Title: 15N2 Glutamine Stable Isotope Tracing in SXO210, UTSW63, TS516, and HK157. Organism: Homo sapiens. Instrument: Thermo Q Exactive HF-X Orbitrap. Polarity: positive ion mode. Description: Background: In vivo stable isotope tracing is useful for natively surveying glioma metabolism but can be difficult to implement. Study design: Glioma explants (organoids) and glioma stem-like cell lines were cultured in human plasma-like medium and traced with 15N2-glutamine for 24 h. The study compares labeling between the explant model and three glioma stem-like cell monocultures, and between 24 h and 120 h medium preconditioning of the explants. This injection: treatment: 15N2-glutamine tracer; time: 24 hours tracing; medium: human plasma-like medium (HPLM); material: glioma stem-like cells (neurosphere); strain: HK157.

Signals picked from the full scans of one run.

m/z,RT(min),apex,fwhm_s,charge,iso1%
107.966,10.72,2.7e4,9,-,-
322.076,10.72,2.5e4,27,-,-
202.885,10.72,2.4e4,43,-,-
90.074,10.74,3.7e4,8,-,-
193.133,10.74,2.6e4,21,-,-
149.023,10.76,3.2e5,79,-,-
175.143,10.76,1.8e5,14,-,-
180.903,10.78,5.4e4,42,-,-
572.902,10.78,3.8e4,14,-,-
396.841,10.78,2.9e4,18,-,-
96.927,10.78,2.8e4,15,-,-
206.066,10.78,2.6e4,13,-,-
122.075,10.78,2.5e4,11,-,-
260.906,10.80,4.1e4,25,-,-
252.048,10.80,3.1e4,24,-,-
110.060,10.80,2.4e4,59,-,-
72.081,10.82,1.3e5,40,-,-
115.094,10.82,6.5e4,26,-,-
97.028,10.82,6.2e4,15,-,-
200.058,10.82,3.9e4,39,-,-
544.940,10.82,2.9e4,15,-,-
80.954,10.82,2.9e4,45,-,-
664.858,10.82,2.7e4,8,-,-
315.078,10.84,3.7e5,11,1,11
502.000,10.84,2.6e5,11,1,10
506.943,10.84,2.5e5,13,1,26
522.930,10.84,1.9e5,14,-,-
544.911,10.84,1.8e5,12,1,10
547.970,10.84,1.4e5,11,1,23
566.894,10.84,1.1e5,13,-,-
550.920,10.84,8.5e4,13,-,-
563.947,10.84,6.3e4,13,-,-
131.121,10.84,5.4e4,6,-,-
164.929,10.84,5.3e4,42,-,-
162.899,10.84,5.2e4,46,-,-
566.922,10.84,5.1e4,11,-,-
131.145,10.84,5.0e4,11,-,-
588.904,10.84,4.5e4,12,-,-
582.868,10.84,4.0e4,13,-,-
604.877,10.84,3.6e4,11,-,-
585.929,10.84,3.4e4,12,-,-
301.042,10.84,3.3e4,16,-,-
604.849,10.84,3.3e4,14,-,-
85.076,10.84,2.8e4,20,-,-
171.149,10.86,4.7e5,55,-,-
132.121,10.86,2.3e5,22,-,-
528.938,10.86,2.2e5,14,-,-
528.925,10.86,1.0e5,13,1,25
131.115,10.86,5.3e4,18,-,-
588.874,10.86,4.9e4,12,-,-
278.902,10.86,3.7e4,68,-,-
524.954,10.86,3.3e4,15,-,-
118.065,10.86,3.1e4,22,-,-
151.096,10.86,2.6e4,14,-,-
112.895,10.88,8.4e4,56,-,-
322.909,10.88,6.0e4,40,-,-
544.899,10.88,5.7e4,11,-,-
184.919,10.88,5.5e4,18,-,-
109.101,10.88,2.6e4,9,-,-
114.892,10.88,2.6e4,28,-,-
293.097,10.88,2.5e4,20,-,-
160.096,10.88,2.3e4,57,-,-
72.081,10.90,5.6e4,28,-,-
224.832,10.90,5.5e4,14,-,-
131.090,10.90,4.7e4,16,-,-
648.884,10.90,4.6e4,12,-,-
197.053,10.90,3.0e4,20,-,-
560.886,10.90,3.0e4,14,-,-
632.911,10.90,2.8e4,12,-,-
150.026,10.90,2.6e4,76,-,-
138.066,10.90,2.5e4,22,-,-
171.132,10.90,2.3e4,14,-,-
337.886,10.90,2.3e4,22,-,-
269.017,10.92,2.5e5,79,-,-
158.921,10.92,5.5e4,61,-,-
251.053,10.92,4.3e4,11,-,-
209.012,10.92,2.6e4,28,-,-
314.963,10.92,2.5e4,7,-,-
390.981,10.94,3.4e4,41,-,-
134.081,10.94,2.5e4,19,-,-
149.044,10.94,2.5e4,8,-,-
432.085,10.94,2.5e4,95,-,-
136.061,10.96,2.0e5,32,-,-
199.998,10.96,5.3e4,34,-,-
505.959,10.97,8.4e4,14,-,-
239.026,10.97,2.6e4,15,-,-
271.015,10.97,2.4e4,26,-,-
132.115,10.97,2.3e4,23,-,-
483.990,10.99,4.3e5,13,1,10
505.972,10.99,1.1e5,13,-,-
527.954,10.99,6.2e4,12,-,-
521.946,10.99,4.5e4,13,-,-
543.928,10.99,3.6e4,11,-,-
527.941,10.99,3.5e4,12,-,-
294.876,10.99,3.2e4,20,-,-
234.909,10.99,2.8e4,26,-,-
303.902,10.99,2.5e4,50,-,-
141.065,10.99,2.4e4,7,-,-
148.096,11.01,2.6e4,28,-,-
376.992,11.01,2.3e4,36,-,-
